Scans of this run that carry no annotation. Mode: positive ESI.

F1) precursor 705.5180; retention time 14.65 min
705.5277 (999), 692.4581 (46), 679.4739 (55), 678.3979 (49), 659.3943 (44), 607.3929 (44), 603.4095 (42), 471.3164 (49), 461.3787 (51), 460.3081 (92), 435.2896 (58), 413.0875 (42), 359.0685 (44), 280.9489 (49)

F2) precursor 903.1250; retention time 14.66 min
903.1246 (999), 862.6757 (12), 745.0840 (16), 676.1007 (18), 512.3724 (18), 99.0822 (14)

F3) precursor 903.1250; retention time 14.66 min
903.1215 (999), 896.4670 (19), 862.9862 (21), 750.0189 (17), 749.9016 (17), 736.1575 (23), 601.5895 (49), 600.7252 (20), 596.9858 (31), 506.0433 (28), 475.6908 (18), 419.9871 (48), 402.3243 (18), 311.3071 (16)

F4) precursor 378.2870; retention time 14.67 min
361.1146 (494), 322.1776 (307), 280.2136 (329), 279.0883 (999), 255.1382 (220), 251.0984 (231), 226.1549 (264), 223.0689 (384), 199.1483 (384), 179.0718 (318)

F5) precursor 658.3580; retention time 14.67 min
613.4946 (463), 613.3324 (706), 505.3321 (439), 438.8989 (633), 375.2972 (706), 353.2189 (463), 338.2035 (560), 327.2220 (463), 177.1271 (999), 177.1073 (439), 133.0909 (536), 133.0832 (560)

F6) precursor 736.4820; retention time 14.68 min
736.4926 (999), 636.3615 (53), 633.9037 (48), 564.2382 (80), 436.2318 (53), 337.2110 (94), 285.2406 (131), 255.0966 (56), 240.9854 (53), 74.1027 (70)

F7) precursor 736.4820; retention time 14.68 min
736.4890 (999), 679.5086 (67), 601.4415 (56), 568.0192 (50), 554.8580 (126), 430.0864 (56), 347.0436 (56), 291.2151 (73), 273.9073 (59)

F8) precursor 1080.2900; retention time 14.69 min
1080.2775 (999), 950.1620 (92), 836.3818 (61), 810.5469 (64), 781.5539 (64), 772.7603 (61), 605.9183 (55), 511.1716 (74)

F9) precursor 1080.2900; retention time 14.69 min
1022.6180 (369), 995.8488 (292), 980.0109 (369), 888.6989 (430), 858.9740 (276), 832.0980 (999), 633.8689 (384), 619.4084 (338), 376.9389 (338)

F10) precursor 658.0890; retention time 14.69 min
517.3665 (999), 459.2609 (718), 133.0871 (656)

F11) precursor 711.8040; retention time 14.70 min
711.8110 (999), 642.9909 (83), 573.8802 (51), 546.4079 (32), 528.4184 (28), 516.9898 (39), 342.2845 (27), 327.2904 (28), 235.1277 (30), 98.0620 (28), 60.9851 (27)

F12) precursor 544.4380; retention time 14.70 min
503.4730 (999), 454.2856 (408), 387.3145 (428), 378.9319 (408), 338.0222 (408), 326.3010 (673), 174.1420 (428), 155.1098 (388), 146.1071 (551), 135.0928 (897), 121.1016 (734), 119.0832 (816), 107.0788 (367), 95.0828 (388)

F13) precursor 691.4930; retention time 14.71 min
634.4197 (540), 630.4406 (729), 622.2014 (513), 608.9765 (729), 601.2969 (513), 597.1049 (567), 551.8594 (675), 499.5454 (648), 435.2688 (648), 380.2422 (540), 353.1579 (999), 194.1278 (594), 97.0696 (621), 89.0599 (486)

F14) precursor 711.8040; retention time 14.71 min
711.8113 (999), 705.7573 (29), 692.1282 (49), 553.4190 (37), 541.0397 (44), 535.1769 (34), 283.2492 (30), 111.1169 (26)

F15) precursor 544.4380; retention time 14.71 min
458.1100 (466), 457.2646 (444), 421.9623 (533), 419.2061 (466), 349.1950 (533), 317.1778 (577), 301.0768 (533), 261.1460 (422), 259.0293 (999), 202.1694 (555), 125.0484 (710), 110.1067 (621), 95.0828 (422), 81.0723 (400)

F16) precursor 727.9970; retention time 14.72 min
636.8705 (316), 573.5185 (380), 560.4630 (354), 558.4568 (342), 511.4435 (367), 505.1192 (266), 409.2545 (519), 394.3784 (493), 375.3128 (468), 374.3077 (999), 368.1916 (367), 355.0836 (329), 262.1794 (506), 214.1340 (278)

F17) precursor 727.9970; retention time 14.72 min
728.0079 (999), 645.9425 (51), 642.9115 (48), 617.4692 (29), 475.9212 (29), 457.2950 (52), 399.2404 (33), 374.3054 (38), 351.1131 (39), 285.1898 (37), 276.1903 (26), 262.1847 (50), 235.1503 (37), 195.1134 (71)

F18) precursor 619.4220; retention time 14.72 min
584.4721 (888), 537.9602 (740), 450.8307 (814), 313.2027 (999), 271.1523 (777), 271.0135 (740), 186.1053 (777), 87.0480 (851)

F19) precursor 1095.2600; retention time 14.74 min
1095.2706 (275), 1053.5441 (27), 883.7844 (26), 881.0160 (29), 825.2701 (54), 686.0972 (33), 603.4963 (27), 560.5184 (51), 559.5175 (999), 559.4694 (26), 530.9182 (39), 287.1427 (31)

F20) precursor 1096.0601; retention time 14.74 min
992.6202 (21), 561.5242 (70), 560.5201 (376), 559.5623 (24), 559.5199 (999), 555.4033 (20), 346.6813 (20)

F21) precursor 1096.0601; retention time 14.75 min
560.5235 (307), 559.5193 (999), 559.4805 (34)

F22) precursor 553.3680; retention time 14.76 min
454.3473 (46), 361.0894 (51), 314.1970 (241), 314.1704 (46), 313.1980 (579), 313.1814 (999), 263.1926 (68), 147.0044 (86), 133.0892 (84)

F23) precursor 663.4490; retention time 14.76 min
663.4398 (999), 551.3400 (220), 538.9301 (122), 408.1684 (134), 227.1422 (128), 107.0866 (116)

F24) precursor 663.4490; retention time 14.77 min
628.0238 (908), 608.3798 (454), 607.4161 (749), 557.1735 (749), 495.2182 (454), 272.1789 (999), 64.9768 (409)

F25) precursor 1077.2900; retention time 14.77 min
1056.7290 (151), 775.2542 (164), 675.0622 (999), 660.4618 (355), 603.2410 (145), 582.1169 (151), 535.3558 (138), 399.2137 (158), 372.0949 (250), 371.1129 (230), 362.0431 (177), 356.0787 (131), 355.0748 (138), 223.0900 (138)

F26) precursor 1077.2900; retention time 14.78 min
1036.9872 (387), 992.7507 (408), 771.8698 (367), 735.9421 (510), 717.6187 (408), 597.1641 (999), 519.4557 (387), 432.1100 (530), 431.1098 (510), 372.1164 (612), 371.1129 (550), 360.0740 (408), 293.7341 (367), 183.0504 (550)

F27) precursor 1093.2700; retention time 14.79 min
1082.4423 (616), 1074.8176 (446), 1031.6940 (553), 965.7833 (425), 761.0446 (510), 686.8751 (999), 587.2183 (425)

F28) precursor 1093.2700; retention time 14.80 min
1093.2758 (999), 1073.2009 (317), 1008.9095 (317), 839.1094 (528), 812.5187 (370), 785.8673 (704), 643.7987 (422), 585.4535 (335), 281.0963 (335)

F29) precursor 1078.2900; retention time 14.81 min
995.9653 (814), 933.1879 (962), 912.9134 (851), 910.2225 (999), 868.4742 (666), 766.8699 (851), 740.1912 (666), 641.9025 (666), 372.1064 (925), 371.1072 (777), 95.9890 (925)

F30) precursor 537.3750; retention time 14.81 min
505.2227 (180), 504.1122 (165), 492.2086 (187), 442.4211 (173), 310.2993 (165), 299.3033 (999), 297.2188 (201), 283.0515 (669), 282.3016 (165), 282.2878 (453), 282.0607 (506), 281.2921 (225), 263.0460 (165), 211.1684 (230)

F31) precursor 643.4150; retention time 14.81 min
633.9556 (279), 570.3311 (302), 547.2775 (999), 474.0749 (349), 459.3000 (267), 459.2857 (337), 404.8964 (395), 383.9325 (279), 347.1654 (349), 305.9641 (256), 173.0078 (256), 145.1140 (662), 115.0845 (476), 85.1061 (720)

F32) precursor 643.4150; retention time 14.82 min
643.4184 (999), 618.3959 (335), 605.4579 (303), 559.2982 (287), 558.9749 (510), 531.2202 (399), 459.2806 (383), 417.3730 (479), 398.3547 (335), 394.0948 (335), 372.9356 (303), 328.0810 (527), 219.0259 (303), 107.0896 (527)

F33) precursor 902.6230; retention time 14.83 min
902.6291 (999), 808.8895 (44), 797.9775 (52), 749.1495 (58), 729.1480 (42), 704.7995 (94), 422.9535 (158), 336.1863 (42), 281.1774 (37), 264.1798 (40)

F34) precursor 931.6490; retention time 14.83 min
931.6388 (999), 873.4255 (90), 871.7026 (130), 799.2480 (100), 612.8643 (90), 595.3513 (115), 594.3610 (466), 569.3575 (105), 245.0764 (120)

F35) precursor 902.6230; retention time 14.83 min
902.6207 (999), 767.2529 (97), 760.6758 (66), 733.0028 (55), 720.4861 (55), 702.5717 (83), 623.4521 (61), 577.5117 (50), 441.2884 (61), 266.1138 (77)

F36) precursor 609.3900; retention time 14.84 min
573.4453 (452), 479.4859 (358), 356.0764 (339), 328.1958 (999), 310.8666 (339), 237.1086 (603)

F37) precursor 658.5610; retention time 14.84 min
658.5708 (999), 641.4094 (36), 531.3496 (29), 490.2427 (33), 473.1392 (70), 459.2871 (30), 459.2564 (29), 403.2252 (42), 376.0716 (103), 320.2667 (33), 305.1975 (32), 273.1724 (63), 133.0860 (66), 117.0907 (36)

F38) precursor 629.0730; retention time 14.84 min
602.2980 (425), 588.5268 (446), 583.4745 (404), 544.4691 (574), 426.1506 (446), 412.8074 (489), 357.0680 (574), 311.1149 (999), 303.1284 (829), 273.1007 (510), 255.9442 (510), 134.0744 (510), 97.1052 (680), 89.0633 (510)

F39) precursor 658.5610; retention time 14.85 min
658.5697 (999), 575.4332 (130), 490.0037 (52), 221.1384 (52), 177.1063 (58), 139.1096 (52), 117.0923 (50), 89.0590 (61)

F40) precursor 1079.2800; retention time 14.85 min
1079.2859 (999), 1039.1633 (143), 1036.7445 (233), 1036.6902 (136), 630.3499 (188)

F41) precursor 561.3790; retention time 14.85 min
561.3842 (999), 543.4526 (213), 530.3289 (303), 521.4548 (202), 520.4274 (202), 503.1739 (291), 416.9788 (213), 353.2328 (202), 249.1073 (213)

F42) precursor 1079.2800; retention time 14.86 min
847.0392 (799), 751.0109 (959), 374.0895 (799), 354.2391 (999)

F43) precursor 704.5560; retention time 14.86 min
642.5225 (767), 641.4238 (481), 613.4007 (464), 612.4836 (428), 555.8716 (999), 521.2070 (517), 487.4185 (446), 448.3301 (375), 319.1817 (392), 315.1215 (660), 261.1277 (392), 185.1407 (375), 179.1242 (695), 157.1043 (410)

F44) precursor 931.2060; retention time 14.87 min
931.2064 (999), 885.7455 (98), 807.5612 (84), 801.7755 (116), 800.0260 (98), 773.5825 (130), 625.8109 (84), 566.9676 (195), 358.0727 (88), 297.2888 (116), 124.0983 (130)

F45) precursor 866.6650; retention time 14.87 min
866.6710 (999), 842.0739 (41), 832.0456 (34), 830.4824 (29), 772.0902 (33), 699.5170 (57), 543.2729 (29), 301.9753 (29), 289.1370 (52), 269.0773 (85)

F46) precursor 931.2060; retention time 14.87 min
889.9753 (444), 858.9414 (400), 848.9681 (577), 785.5904 (599), 746.0791 (422), 743.7606 (999), 611.9443 (710), 610.6268 (444), 170.9678 (466)

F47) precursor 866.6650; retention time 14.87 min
866.6716 (999), 837.9088 (35), 784.9655 (34), 775.4865 (95), 740.9247 (34), 709.0139 (46), 641.5044 (31), 639.5029 (28), 619.7825 (75), 605.8741 (28), 594.7291 (32), 479.1961 (28), 237.1655 (69)

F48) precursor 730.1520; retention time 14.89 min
656.4238 (657), 648.0409 (473), 586.7362 (683), 571.3257 (736), 515.9998 (473), 416.9918 (999), 407.7489 (578), 253.2880 (604), 57.0324 (473)

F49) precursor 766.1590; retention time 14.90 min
682.8724 (620), 599.3192 (689), 598.3542 (689), 503.1237 (999), 331.1148 (862), 231.0802 (620), 175.1423 (655)

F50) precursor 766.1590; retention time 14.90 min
766.1635 (999), 763.0114 (78), 682.5577 (84), 610.6592 (136), 565.2072 (56), 544.5325 (56), 502.7616 (78), 493.3778 (56), 431.6661 (71), 425.1284 (74), 379.2970 (78), 309.0956 (65), 273.1112 (87), 101.0599 (65)

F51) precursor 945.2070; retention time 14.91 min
945.2077 (999), 867.0556 (40), 853.6248 (30), 791.0488 (33), 590.3793 (33), 387.0041 (35), 370.3770 (80)

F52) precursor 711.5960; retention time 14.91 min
694.5461 (363), 680.9091 (363), 673.4986 (454), 666.5426 (363), 586.1653 (999), 565.4237 (454), 553.8806 (763), 521.8895 (381), 483.8908 (381), 428.0074 (363), 416.0394 (418), 353.1759 (563), 299.1452 (363), 75.0473 (345)

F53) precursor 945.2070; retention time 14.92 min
945.1972 (999), 808.6136 (23), 788.6377 (57), 661.2739 (35), 546.8796 (23), 506.8472 (26), 431.2941 (23), 327.1756 (51), 217.0386 (23)

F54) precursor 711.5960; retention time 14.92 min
702.0689 (409), 645.5616 (409), 525.8508 (999), 483.2912 (491), 457.1469 (344), 456.2446 (327), 412.8029 (508), 387.2659 (344), 386.2340 (327), 243.0606 (360), 213.1602 (295), 203.0651 (409), 189.0184 (376)

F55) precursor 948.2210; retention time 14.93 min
948.2152 (999), 894.4643 (47), 863.0573 (58), 528.3823 (79), 445.2264 (47), 403.2372 (55)

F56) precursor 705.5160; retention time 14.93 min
703.5350 (411), 664.3018 (342), 661.9542 (835), 622.9427 (999), 560.4774 (520), 469.2652 (274), 463.3138 (287), 459.7903 (411), 458.2996 (383), 396.3040 (328), 273.9082 (315), 257.1483 (575), 221.0554 (315), 85.0990 (328)

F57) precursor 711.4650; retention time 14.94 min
706.3630 (324), 670.4694 (324), 666.4477 (270), 543.2714 (283), 471.1444 (257), 433.1219 (324), 295.1476 (243), 217.0270 (999), 123.9421 (418)

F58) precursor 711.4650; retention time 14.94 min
702.3404 (564), 697.4725 (538), 694.6409 (999), 693.1281 (923), 670.4399 (461), 625.1046 (461), 544.3199 (513), 514.1997 (487), 499.2943 (461), 448.4668 (641), 419.3588 (692), 306.1723 (846), 287.0469 (461), 259.1261 (769)

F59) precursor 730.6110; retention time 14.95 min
730.6154 (999), 524.1612 (327), 407.1978 (192), 253.1374 (202), 247.0427 (173), 215.1318 (192), 175.1364 (288), 121.0344 (394)

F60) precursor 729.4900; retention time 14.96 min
723.7334 (500), 711.6307 (354), 711.4875 (403), 709.1571 (999), 679.5602 (403), 654.3936 (403), 645.2878 (387), 587.4185 (338), 507.3607 (467), 491.1664 (451)

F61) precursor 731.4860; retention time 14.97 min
690.3431 (609), 647.9061 (487), 483.4558 (658), 439.8997 (609), 372.9804 (999), 316.0791 (536), 173.1161 (487)

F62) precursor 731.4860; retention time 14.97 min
731.4828 (999), 700.1393 (50), 634.9451 (60), 359.3482 (110), 312.2610 (55), 310.2370 (52)

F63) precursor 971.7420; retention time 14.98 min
971.7553 (999), 910.9345 (56), 835.2484 (62), 713.5747 (102), 696.8117 (56), 640.8502 (124), 311.9399 (77), 291.1379 (56)

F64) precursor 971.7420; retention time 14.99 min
971.7564 (999), 950.9073 (165), 932.0770 (78), 826.5675 (141), 815.6054 (90), 802.7036 (118), 743.5106 (400), 706.1666 (82), 540.4458 (94)

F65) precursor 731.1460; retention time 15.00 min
715.6852 (636), 697.6232 (681), 664.4756 (727), 604.9606 (454), 502.2642 (409), 392.3370 (999), 381.3000 (545), 335.0133 (636), 195.1374 (454)

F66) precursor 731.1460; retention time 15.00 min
731.1548 (999), 713.7418 (48), 631.3290 (57), 617.8006 (128), 615.3856 (46), 595.0007 (53), 589.8683 (44), 547.3259 (46), 483.0577 (57), 391.0815 (42), 390.9984 (44), 382.0517 (48), 315.1375 (73), 224.2476 (40)

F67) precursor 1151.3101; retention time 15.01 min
1151.3053 (999), 1108.6008 (43), 1107.0494 (32), 1051.2690 (25), 971.7138 (34), 955.7667 (24), 693.5356 (39), 493.8852 (33), 447.1199 (24), 372.1046 (26), 357.0729 (30)

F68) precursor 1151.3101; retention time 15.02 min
1151.2979 (999), 1130.9073 (54), 1116.3158 (61), 1043.3212 (66), 1009.0319 (100), 957.6464 (58), 877.4644 (95), 860.8474 (51), 794.5248 (61), 564.1305 (68), 524.8181 (46), 431.0940 (75), 374.0949 (102), 357.0551 (49)

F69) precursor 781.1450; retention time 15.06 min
781.1432 (999), 777.4677 (69), 721.3054 (48), 541.5765 (41), 530.0678 (60), 502.9174 (55), 467.3737 (131), 240.1571 (44), 97.0688 (41)

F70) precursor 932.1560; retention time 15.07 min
932.1487 (999), 910.9858 (50), 896.3759 (63), 517.3499 (82), 515.3447 (55), 497.9516 (79), 489.3331 (58), 424.0788 (108), 341.1873 (82), 308.7351 (58), 301.1201 (63), 233.1114 (55), 157.0862 (53)

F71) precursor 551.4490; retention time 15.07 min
534.0024 (616), 511.3596 (574), 467.2347 (999), 454.2832 (914), 438.4041 (787), 410.0717 (574), 336.2108 (383), 311.3098 (616), 274.2158 (425), 153.9931 (404)

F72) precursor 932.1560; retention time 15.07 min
932.1499 (999), 913.8927 (30), 879.7622 (90), 847.0870 (33), 695.0117 (39), 586.8996 (35)

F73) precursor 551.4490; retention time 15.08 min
511.2376 (718), 383.1701 (359), 352.2670 (328), 337.0242 (297), 333.2101 (546), 312.3173 (297), 299.3004 (281), 259.1023 (406), 233.1083 (281), 232.9808 (999), 229.0506 (281), 197.1953 (578), 135.1219 (312), 95.0841 (328)

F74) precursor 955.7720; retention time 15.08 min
943.9707 (444), 928.5704 (666), 889.0972 (777), 805.8033 (999), 657.4954 (466), 288.1696 (888)

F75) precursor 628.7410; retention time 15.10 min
624.9775 (345), 556.3789 (247), 554.3440 (247), 493.2657 (358), 447.3037 (247), 415.2622 (259), 386.0834 (296), 368.8445 (296), 342.0776 (592), 202.1167 (296), 133.0883 (999)

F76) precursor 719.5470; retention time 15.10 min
719.5502 (999), 692.5477 (60), 685.4128 (75), 678.9261 (60), 678.6126 (113), 657.6251 (122), 577.9536 (60), 551.2140 (84), 471.1844 (57), 358.1151 (57), 322.3227 (63), 221.2252 (72), 135.0824 (176), 100.1130 (92)

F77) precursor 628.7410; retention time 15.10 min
620.4500 (460), 612.4611 (301), 573.3898 (380), 558.2908 (301), 537.8194 (349), 505.3239 (317), 456.9444 (317), 386.0329 (317), 295.1407 (285), 283.1819 (999), 203.0690 (460), 133.0855 (650)

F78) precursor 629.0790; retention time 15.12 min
629.0880 (999), 612.4026 (34), 584.2938 (46), 583.3346 (35), 488.2798 (39), 415.2629 (71), 395.2885 (32), 364.2390 (44), 326.2063 (57), 315.1567 (34), 273.9930 (32), 256.9931 (32), 195.1637 (34), 175.1277 (34)

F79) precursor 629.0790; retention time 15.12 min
619.9648 (400), 617.9871 (400), 589.1935 (720), 583.4974 (999), 389.2505 (519), 386.1685 (599), 372.2563 (459), 334.0548 (619), 287.1266 (420), 247.0866 (380), 177.1109 (759), 133.0946 (559), 133.0878 (380)

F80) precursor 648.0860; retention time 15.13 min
621.3325 (713), 566.9711 (547), 566.5367 (476), 563.1579 (500), 385.1817 (428), 301.1113 (999), 280.1640 (452), 274.0201 (452), 221.8981 (666)

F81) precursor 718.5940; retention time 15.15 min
718.6013 (999), 545.4604 (37), 538.2455 (26), 533.7116 (35), 506.3379 (29), 490.1292 (30), 444.9486 (65), 430.9621 (30), 353.2507 (35), 273.1198 (75), 197.0713 (27)

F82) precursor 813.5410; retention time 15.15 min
813.5434 (999), 786.4698 (77), 778.6296 (51), 767.4605 (88), 729.3433 (68), 675.1500 (71), 572.6641 (51), 563.3694 (57), 468.3885 (187), 250.9021 (57)

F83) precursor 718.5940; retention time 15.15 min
718.5955 (999), 704.9743 (28), 700.4221 (24), 679.5525 (20), 637.9889 (21), 637.9364 (20), 501.0425 (28), 477.3324 (21), 461.3441 (21), 441.8166 (45), 377.2997 (31), 362.2427 (20), 111.1158 (30)

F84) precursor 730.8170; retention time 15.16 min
730.8193 (999), 601.4521 (30), 432.7184 (39), 422.2889 (36), 407.3476 (35), 402.0214 (58), 389.2604 (72), 364.2430 (32), 359.1989 (36), 296.9759 (28), 281.1819 (36), 231.1625 (35), 137.1352 (41), 117.0883 (57)

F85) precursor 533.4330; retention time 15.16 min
474.9848 (703), 473.3423 (999), 449.3168 (666), 408.9584 (999), 371.1913 (703), 365.2755 (925), 339.1202 (740), 279.0839 (666), 279.0088 (666)

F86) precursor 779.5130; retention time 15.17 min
779.5162 (999), 751.4946 (365), 697.4453 (112), 679.1541 (123), 645.1176 (112), 560.4600 (101), 501.0826 (135), 409.4468 (101), 387.0826 (208), 381.0382 (101), 380.7712 (516), 296.0893 (387), 265.1111 (112)

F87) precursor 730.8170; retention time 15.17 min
730.8192 (999), 700.9714 (69), 663.4563 (44), 646.8085 (48), 619.4743 (58), 613.1522 (55), 596.8946 (48), 582.8770 (99), 554.4612 (64), 382.1253 (41), 375.3141 (60), 359.2118 (44), 241.1928 (41), 214.9382 (41)

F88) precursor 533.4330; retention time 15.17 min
486.3152 (655), 398.9853 (620), 261.1476 (999)

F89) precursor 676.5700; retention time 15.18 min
662.4498 (474), 637.5316 (449), 592.4346 (474), 586.5412 (749), 565.4052 (500), 545.6420 (999), 508.1290 (449), 508.0975 (674), 369.0663 (948), 360.1531 (500), 212.1306 (500), 207.0243 (624), 123.9392 (500)

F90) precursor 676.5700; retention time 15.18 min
593.3359 (500), 593.3029 (450), 592.1837 (450), 578.7498 (575), 548.6718 (450), 545.4099 (525), 489.3518 (475), 481.2603 (999), 473.5457 (549), 465.3385 (625), 449.2809 (500), 423.0013 (450), 319.1478 (899), 304.0267 (450)

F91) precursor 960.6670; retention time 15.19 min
960.6625 (999), 876.4552 (129), 870.1361 (129), 816.0706 (215), 702.5125 (177), 623.4263 (102), 335.1802 (107), 247.1076 (107), 115.0746 (102)

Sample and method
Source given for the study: cover crops
Preparation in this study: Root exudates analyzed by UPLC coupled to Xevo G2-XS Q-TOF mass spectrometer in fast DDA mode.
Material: root exudate
Data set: CoverCrop RootExudates LCMS/MS DDA
Tags: cover crops
MassIVE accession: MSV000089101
